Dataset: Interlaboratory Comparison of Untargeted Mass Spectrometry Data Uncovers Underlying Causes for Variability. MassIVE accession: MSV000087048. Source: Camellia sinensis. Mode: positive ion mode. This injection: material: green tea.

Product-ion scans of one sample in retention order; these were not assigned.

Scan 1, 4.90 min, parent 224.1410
Peak m/z	60.0815	79.0539	91.0569	93.0709	97.9707	101.9497	119.0446	121.0653	137.9633	138.9713	141.9595	142.9751	165.0557	166.0591
int	4	8	3	32	7	23	2	31	4	4	4	5	100	13

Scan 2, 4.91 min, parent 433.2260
Peak m/z	111.0440	155.0712	156.0743	173.0816	174.0844	199.0968	217.1072	218.1062	218.1174	261.1332	345.1547	389.1811	390.1830	391.1853
int	6	100	9	27	2	4	30	2	2	7	6	27	5	2

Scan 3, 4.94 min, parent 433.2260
Peak m/z	111.0420	124.1201	147.0480	155.0714	155.1101	167.9866	173.0864	199.0936	217.1071	249.0389	261.1277	264.0345	294.8458	345.1583	367.6531	373.9706	389.1825	390.1873	392.1184	393.3045	409.3299	419.1004
int	9	5	8	100	5	7	10	13	29	7	11	7	5	14	6	5	23	14	5	14	6	5

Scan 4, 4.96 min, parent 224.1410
Peak m/z	58.0639	60.0786	77.0386	79.0544	93.0703	94.0749	97.9704	101.9507	119.0506	121.0656	137.9639	141.9577	165.0562	166.0577
int	4	2	2	9	29	5	4	13	6	26	4	3	100	10

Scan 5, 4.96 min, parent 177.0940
Peak m/z	56.9654	79.0553	88.0232	95.9746	96.0575	97.9906	98.9621	98.9842	105.0733	116.0506	116.9704	118.0870	119.0867	121.0644	135.1200	137.0593	137.9648	139.9906	149.0264	160.0720	161.1310	162.0504
int	9	5	5	7	5	9	100	25	3	3	7	13	6	9	8	3	11	9	6	6	3	6

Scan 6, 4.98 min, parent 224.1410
Peak m/z	58.0654	79.0556	91.0541	93.0709	97.9695	101.9505	119.0485	121.0656	122.0686	137.9664	138.9718	141.9371	141.9600	165.0559	166.0588
int	3	6	3	32	5	16	3	30	2	3	4	3	4	100	12

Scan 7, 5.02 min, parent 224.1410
Peak m/z	58.0645	60.0800	79.0553	91.0565	93.0710	97.9695	101.9500	101.9601	109.1027	119.0542	121.0655	138.9716	141.9335	141.9593	142.9795	165.0558	166.0572	182.9601
int	5	3	12	4	34	11	12	2	2	3	30	3	3	5	4	100	16	4

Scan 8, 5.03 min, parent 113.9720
Peak m/z	58.0683	59.0739	68.0517	75.0082	75.0276	77.0349	81.9386	81.9932	82.0128	84.0824	91.0327	91.0606	91.9292	98.0795	100.0741	103.9792
int	13	17	16	11	12	14	11	25	11	21	100	11	11	18	25	10

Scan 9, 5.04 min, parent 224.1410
Peak m/z	58.0620	58.0684	60.0808	79.0546	93.0708	97.9690	99.9673	101.9511	119.0470	121.0657	122.0688	141.9457	141.9588	165.0552	166.0591	182.9622
int	2	3	2	6	32	9	2	16	8	30	2	2	4	100	10	4

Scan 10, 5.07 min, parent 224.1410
Peak m/z	58.0650	60.0812	79.0549	91.0550	93.0707	94.0737	97.9679	101.9507	119.0503	121.0649	122.0701	137.9659	141.9353	141.9566	142.9779	165.0553	166.0603	182.9629
int	3	3	8	4	32	4	5	17	5	30	4	3	4	2	3	100	12	3

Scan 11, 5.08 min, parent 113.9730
Peak m/z	58.0659	59.0738	71.0672	73.0031	77.0305	77.0407	83.0584	87.0220	91.0500	98.9850
int	60	58	25	13	22	100	16	16	28	20

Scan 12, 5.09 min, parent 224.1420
Peak m/z	58.0655	60.0805	79.0546	91.0545	93.0695	94.0732	97.9698	99.9711	101.9508	102.9265	119.0490	121.0651	122.0700	165.0555	166.0604
int	5	3	8	5	32	3	10	2	13	3	5	36	3	100	11

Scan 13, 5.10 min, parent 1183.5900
Peak m/z	128.0444	245.0594	331.2272	418.3285	470.7268	585.9667	609.2151	625.1267	625.1667	626.1349	626.1667	633.6339	816.3922	825.9235	923.4608	1001.2233	1027.5024	1096.0076	1123.8461	1129.3070	1175.1304	1181.2437
int	10	16	10	10	8	9	10	11	100	26	19	10	7	8	11	10	7	12	23	14	10	11

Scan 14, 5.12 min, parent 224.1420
Peak m/z	58.0662	60.0805	79.0536	93.0704	94.0782	97.9693	101.9511	119.0516	121.0654	122.0692	137.9621	138.9724	141.9585	142.9754	165.0552	166.0592	182.9662
int	4	3	9	30	2	4	14	4	28	3	2	3	4	4	100	14	2

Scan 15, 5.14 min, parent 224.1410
Peak m/z	58.0652	60.0806	79.0543	93.0697	97.9683	101.9506	119.0485	121.0650	122.0690	137.9638	165.0555	166.0602	182.9664
int	3	3	9	30	3	18	4	27	2	3	100	7	2

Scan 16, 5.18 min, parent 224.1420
Peak m/z	58.0655	60.0797	79.0551	93.0710	94.0747	95.0910	97.9701	99.9705	101.9500	119.0493	121.0657	142.9787	165.0547	166.0592	182.9637	187.1316
int	3	5	7	26	4	3	5	2	13	4	30	2	100	11	2	7

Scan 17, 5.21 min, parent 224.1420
Peak m/z	58.0639	60.0817	79.0538	91.0529	93.0703	94.0745	97.9695	101.9499	119.0510	121.0659	136.1218	137.9674	138.9678	141.9349	142.9767	165.0555	166.0601	167.0599	182.1256	182.9627	186.1293	187.1322
int	4	4	10	3	43	3	3	16	6	38	2	2	2	3	2	100	10	2	12	2	4	57

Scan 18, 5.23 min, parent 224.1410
Peak m/z	60.0803	79.0552	91.0548	93.0703	95.0865	97.9692	101.9517	119.0517	121.0668	122.0678	137.9660	141.9360	141.9570	142.9782	165.0556	166.0599	167.0611	175.1471	187.1314
int	4	4	5	32	3	6	17	4	24	3	3	3	2	3	100	15	3	3	11

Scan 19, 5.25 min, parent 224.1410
Peak m/z	60.0816	79.0544	91.0569	93.0700	94.0753	97.9701	101.9505	109.1051	119.0501	121.0660	137.9612	141.9396	141.9563	165.0553	166.0583	175.1469	182.9629
int	3	12	4	39	4	5	16	3	3	27	4	3	3	100	8	3	3

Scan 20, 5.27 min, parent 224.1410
Peak m/z	58.0667	60.0800	79.0548	91.0530	93.0707	94.0732	95.0872	97.9689	101.9496	102.9277	103.0521	119.0493	121.0653	122.0694	137.9648	138.9731	141.9574	165.0556	166.0581	175.1485	182.9656	193.1595
int	3	3	7	5	33	4	3	4	11	2	3	7	28	6	2	2	3	100	9	4	4	2

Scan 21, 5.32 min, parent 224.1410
Peak m/z	58.0646	60.0807	79.0546	93.0697	94.0731	95.0877	97.9710	99.9701	101.9509	109.1007	120.0525	121.0654	122.0676	137.9648	138.9720	141.9620	142.9794	165.0555	166.0586	175.1480	193.1548
int	5	3	11	40	3	6	4	2	14	3	2	30	2	5	2	4	3	100	9	2	2

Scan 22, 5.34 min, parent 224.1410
Peak m/z	58.0657	60.0812	79.0532	83.0856	91.0550	93.0706	94.0737	95.0841	97.9689	99.9682	101.9508	102.9254	109.1014	119.0496	121.0653	137.9642	141.9303	165.0553	166.0601	175.1486	182.9639
int	2	2	8	3	2	33	4	4	4	2	15	3	5	6	30	2	2	100	11	3	3

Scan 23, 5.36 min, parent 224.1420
Peak m/z	58.0650	60.0798	79.0535	93.0703	94.0738	95.0843	97.9682	99.9706	101.9502	109.1010	119.0491	121.0649	122.0689	141.9360	141.9569	142.9778	165.0555	166.0578	175.1480	182.9614	207.0338	208.0345
int	4	3	11	34	5	3	4	2	13	4	6	25	4	3	3	3	100	11	3	3	3	2

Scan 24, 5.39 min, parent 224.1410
Peak m/z	58.0665	60.0806	79.0541	81.0708	91.0549	93.0706	94.0727	95.0865	97.9701	101.9500	119.0488	121.0656	141.9344	141.9581	142.9774	165.0551	166.0573	175.1481	182.9634	193.1563	207.0335	209.0330
int	3	2	8	3	3	26	3	3	3	12	2	26	3	3	3	100	11	3	3	3	13	4

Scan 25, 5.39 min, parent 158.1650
Peak m/z	57.0672	72.9383	74.9397	76.9328	76.9978	80.0077	82.0666	86.0052	91.0560	102.0923	105.0684	112.0741	115.9653	116.1061	116.9708	117.9364	117.9612	118.9644	119.0887	130.0805	146.0793	152.9026
int	3	3	5	18	16	6	5	12	6	100	3	4	6	4	3	10	29	3	4	4	5	3

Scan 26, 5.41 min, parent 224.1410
Peak m/z	58.0652	79.0543	91.0526	93.0708	94.0746	99.9705	101.9508	119.0483	121.0653	137.9656	141.9603	143.9581	165.0552	166.0576	175.1470	182.9616	207.0323	208.0328	209.0191
int	4	6	3	33	5	2	11	3	30	4	2	2	100	7	2	3	19	6	3

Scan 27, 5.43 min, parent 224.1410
Peak m/z	58.0655	79.0540	91.0533	93.0703	94.0731	97.9699	101.9504	119.0469	121.0658	122.0695	137.9631	165.0557	166.0580	182.9633	185.0128	207.0300	208.0319
int	4	9	2	35	3	4	11	6	34	3	3	100	8	3	3	6	3

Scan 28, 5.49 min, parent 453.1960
Peak m/z	111.0491	155.0711	156.0715	156.0827	157.0716	193.0494	194.0500	211.1479	237.0752	238.0807	255.0891	281.1005	282.1035	303.0858	347.1159	365.1229	366.1218	391.1342	409.1490	410.1504	411.1566	413.2643
int	4	100	11	3	3	42	3	2	55	9	2	18	4	2	5	10	3	3	70	20	3	6

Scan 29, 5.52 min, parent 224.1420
Peak m/z	58.0655	61.0395	79.0555	83.0870	91.0550	93.0711	100.1129	101.1173	101.9507	119.0497	121.0659	122.0692	138.9711	143.1186	165.0553	166.0591
int	2	4	4	13	3	19	100	7	8	4	19	2	2	38	67	7

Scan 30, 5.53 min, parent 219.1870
Peak m/z	81.0689	91.0540	118.9190	119.0509	121.1037	136.9318	154.9434	163.0401	163.0776	165.0556	177.9626	178.1244	203.1438	204.1458	205.0885
int	3	3	14	10	2	100	2	8	3	4	3	21	44	8	2

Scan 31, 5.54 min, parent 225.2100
Peak m/z	61.0404	83.0861	93.0702	100.1130	101.1161	143.1190	165.0558
int	3	10	3	100	8	33	10

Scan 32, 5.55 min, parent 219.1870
Peak m/z	58.0666	74.0690	91.0541	92.0511	118.9217	119.0503	135.0456	136.9323	140.9249	142.0670	161.0964	163.0405	163.0812	177.9612	178.1250	203.1422	207.0330
int	3	2	2	3	19	14	6	100	4	3	2	9	2	5	21	11	3

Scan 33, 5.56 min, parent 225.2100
Peak m/z	61.0401	79.0548	83.0856	93.0710	100.1126	101.1161	101.9513	121.0651	143.1194	144.1222	165.0553	166.0589
int	3	3	10	9	100	6	4	7	33	4	22	4

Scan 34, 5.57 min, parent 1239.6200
Peak m/z	163.0582	625.1575	626.1635	637.4102
int	7	100	23	13

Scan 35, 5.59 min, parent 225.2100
Peak m/z	58.0684	79.0559	83.0855	93.0713	94.0762	100.1128	101.1154	101.9499	102.9238	119.0481	121.0658	122.0715	143.1184	144.9239	165.0556	166.0593	180.1743
int	3	10	11	24	3	100	7	22	3	4	27	3	26	3	99	12	2

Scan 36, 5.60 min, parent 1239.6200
Peak m/z	163.0629	229.1612	407.3225	419.3220	437.3398	438.3423	455.3622	483.1514	560.3793	603.4370	625.1132	625.1440	625.1688	625.1855	626.1427	626.1755	637.3997	667.4244	1023.4150	1039.4237	1117.8367	1193.1620
int	36	30	33	35	40	51	40	38	26	28	47	85	100	33	38	78	28	27	44	34	40	60

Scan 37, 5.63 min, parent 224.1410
Peak m/z	58.0655	60.0816	79.0546	83.0862	91.0545	93.0711	94.0733	97.9672	99.9699	100.1126	101.1149	101.9504	119.0490	121.0657	122.0689	137.9647	138.9736	141.9360	143.1210	165.0553	166.0592	182.9631
int	4	4	9	5	4	42	8	3	4	36	5	11	5	40	3	4	2	2	9	100	11	3

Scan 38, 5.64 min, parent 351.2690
Peak m/z	95.0851	105.0727	107.0856	119.0868	121.1014	133.1017	135.1176	147.1163	149.1319	159.1143	159.1232	161.1332	171.1178	173.1327	175.1460	185.1327	199.1476	231.2116	241.1953	259.2052	260.2098	333.2436
int	6	9	8	9	14	13	15	26	9	6	8	18	6	6	18	10	7	8	26	100	24	6

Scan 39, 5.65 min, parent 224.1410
Peak m/z	58.0655	60.0816	79.0532	83.0852	91.0537	93.0696	94.0734	97.9709	100.1122	101.9489	119.0513	121.0657	122.0683	137.9626	141.9389	143.1199	145.9368	164.0467	165.0561	166.0581	182.9622
int	2	2	5	3	3	28	5	4	26	9	3	30	3	2	3	8	2	2	100	10	3

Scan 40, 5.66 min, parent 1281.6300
Peak m/z	585.6548	625.1584	626.1685	627.1592	679.4180	680.4114	680.4388
int	6	100	24	8	69	19	8

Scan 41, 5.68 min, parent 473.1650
Peak m/z	149.0246	193.0511	341.0653	342.0685	385.0918	386.0946	387.0997	429.1180	430.1212	431.1251
int	7	5	19	4	41	9	3	100	25	5

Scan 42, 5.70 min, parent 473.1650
Peak m/z	123.0793	135.1183	149.0255	193.0496	219.1759	259.2062	289.2168	319.2260	341.0621	385.0900	386.0938	397.3063	409.3476	427.3550	428.3594	429.1171	430.1209	437.3401	445.3672	446.3738	455.3521	456.3557
int	9	7	10	8	13	9	9	15	27	45	13	9	22	49	15	100	35	24	15	8	69	17

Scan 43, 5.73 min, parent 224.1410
Peak m/z	58.0649	79.0543	91.0547	93.0701	94.0759	97.9689	100.1128	101.9504	119.0501	121.0653	137.9638	138.9740	143.1199	165.0552	166.0604	182.9655
int	3	7	2	36	3	2	15	10	5	23	4	2	2	100	17	2

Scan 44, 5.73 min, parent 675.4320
Peak m/z	83.0480	89.0615	137.1366	199.1447	207.0991	240.1433	283.1509	335.0784	348.0778	350.1644	381.0045	407.3289	419.3289	437.3106	459.3416	481.3224	527.0941	529.7526	530.7353	555.0927	656.4191	659.1293
int	50	32	33	39	32	27	100	20	20	22	19	27	25	27	20	26	22	39	27	36	23	29

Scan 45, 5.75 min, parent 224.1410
Peak m/z	58.0658	60.0792	79.0547	83.0844	93.0706	100.1122	101.9511	119.0476	121.0655	122.0687	143.1197	165.0554	166.0584
int	2	2	9	2	42	12	9	3	28	2	3	100	9

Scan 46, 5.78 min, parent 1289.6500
Peak m/z	163.0619	279.1095	295.1050	321.0811	339.0939	389.3159	407.3370	419.3252	420.3275	438.3391	489.3721	507.3744	512.3540	537.3954	579.4040	597.4189	659.1323	690.3757	703.4103	1287.5443	1287.5938	1289.6443
int	71	32	59	41	56	34	28	55	53	30	100	47	29	27	39	39	29	37	31	33	35	39

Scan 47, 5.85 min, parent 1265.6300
Peak m/z	163.0604	295.1016	309.0825	321.0833	339.0916	407.3308	419.3304	420.3337	425.3418	437.3414	438.3447	455.3517	479.3528	497.3627	498.3660	515.3734	516.3765	537.3751	555.3807	613.3735	673.3939	674.3986
int	54	29	23	22	79	47	55	20	37	95	29	35	39	100	33	55	16	22	30	24	25	18

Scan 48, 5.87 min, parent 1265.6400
Peak m/z	163.0598	273.0617	295.1017	309.0807	321.0810	339.0918	407.3315	419.3308	420.3333	425.3413	437.3413	438.3448	455.3500	471.1335	479.3512	497.3624	498.3650	515.3723	537.3719	555.3819	613.3730	673.3926
int	50	20	38	32	22	92	55	69	24	36	100	31	34	18	39	98	33	49	24	29	22	29

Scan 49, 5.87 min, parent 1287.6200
Peak m/z	625.1580	626.1625	627.1651	685.4042
int	100	25	7	17

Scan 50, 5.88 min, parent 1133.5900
Peak m/z	131.0496	163.0619	191.1793	229.1585	339.0925	401.3183	407.3330	408.3376	419.3316	420.3382	425.3415	437.3421	438.3431	455.3481	456.3566	467.3451	497.3598	498.3620	515.3712	555.3821	567.3826	585.3934
int	22	42	18	21	28	17	70	20	79	26	32	100	41	34	16	26	73	28	24	26	25	33

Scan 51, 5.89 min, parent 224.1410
Peak m/z	58.0639	60.0804	79.0554	91.0561	93.0701	97.9688	100.1136	101.9505	114.9524	119.0517	121.0654	122.0682	165.0552	166.0593	182.9618
int	4	4	7	3	27	2	10	12	2	4	32	7	100	13	3

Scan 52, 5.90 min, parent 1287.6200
Peak m/z	81.0722	201.1101	225.0757	309.0894	403.3206	456.3359	536.3848	553.3834	554.3954	612.3276	625.1575	626.1599	627.1591	685.3651	685.4077	686.4103	1089.5632	1125.4280	1153.5803
int	4	3	4	4	4	4	4	7	3	3	100	17	5	3	18	5	4	4	3

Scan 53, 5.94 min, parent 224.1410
Peak m/z	58.0661	79.0544	91.0550	93.0702	94.0722	99.9693	100.1118	101.9504	119.0501	121.0648	141.9375	142.9764	165.0550	166.0570
int	4	8	2	32	3	2	8	10	4	33	2	2	100	11

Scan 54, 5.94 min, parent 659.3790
Peak m/z	207.1022	253.1434	269.1367	283.1527	284.1393	284.1539	315.1768	345.1883	359.2055	377.0341	415.2171	437.3476	445.2184	475.2261	497.0796	513.3510	537.1307	546.7496	549.4092	551.2659	569.1013	597.3112
int	19	8	11	100	5	12	21	6	6	7	7	11	6	13	8	6	10	6	6	7	6	9

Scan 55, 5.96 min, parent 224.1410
Peak m/z	58.0653	60.0804	79.0554	93.0702	99.9702	100.1127	101.9503	119.0507	121.0660	122.0695	137.9646	141.9377	142.9760	165.0541	166.0585
int	3	2	8	30	2	5	9	4	29	3	3	2	3	100	9

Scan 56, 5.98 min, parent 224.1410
Peak m/z	58.0658	79.0550	91.0559	93.0707	94.0747	100.1129	101.9497	119.0495	121.0656	122.0694	138.9689	165.0560	166.0614
int	6	7	2	33	3	10	10	5	33	2	3	100	7

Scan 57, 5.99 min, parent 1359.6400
Peak m/z	211.1459	419.3360	437.3496	455.3625	479.3557	497.3605	497.3924	655.1658	656.1743	657.1692	727.3963	727.4310	743.3827	744.3933	1261.5298
int	8	13	21	11	8	7	6	100	35	9	14	13	7	7	8

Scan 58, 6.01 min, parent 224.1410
Peak m/z	58.0656	60.0810	79.0550	91.0580	93.0707	94.0732	100.1114	101.9507	102.9282	119.0498	121.0652	137.9636	138.9699	141.9388	142.9785	165.0558	166.0585	182.9609
int	4	5	8	2	38	2	10	13	2	6	41	3	4	2	3	100	6	3

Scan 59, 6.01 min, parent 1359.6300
Peak m/z	131.0517	163.0617	339.0918	386.4113	407.3268	408.3196	419.3435	437.3400	479.3521	497.3724	515.3821	555.3767	556.3914	643.3851	655.1672	656.1503	656.1722	728.4213	731.4250	743.3943	842.3513	1352.9739
int	10	9	17	15	8	11	8	21	20	15	10	13	11	9	100	8	18	10	10	15	11	11

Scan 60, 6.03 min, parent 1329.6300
Peak m/z	419.3294	625.1598	626.1626	627.1643	727.4163	728.4245	729.4123	731.4194
int	6	100	30	6	74	29	9	6
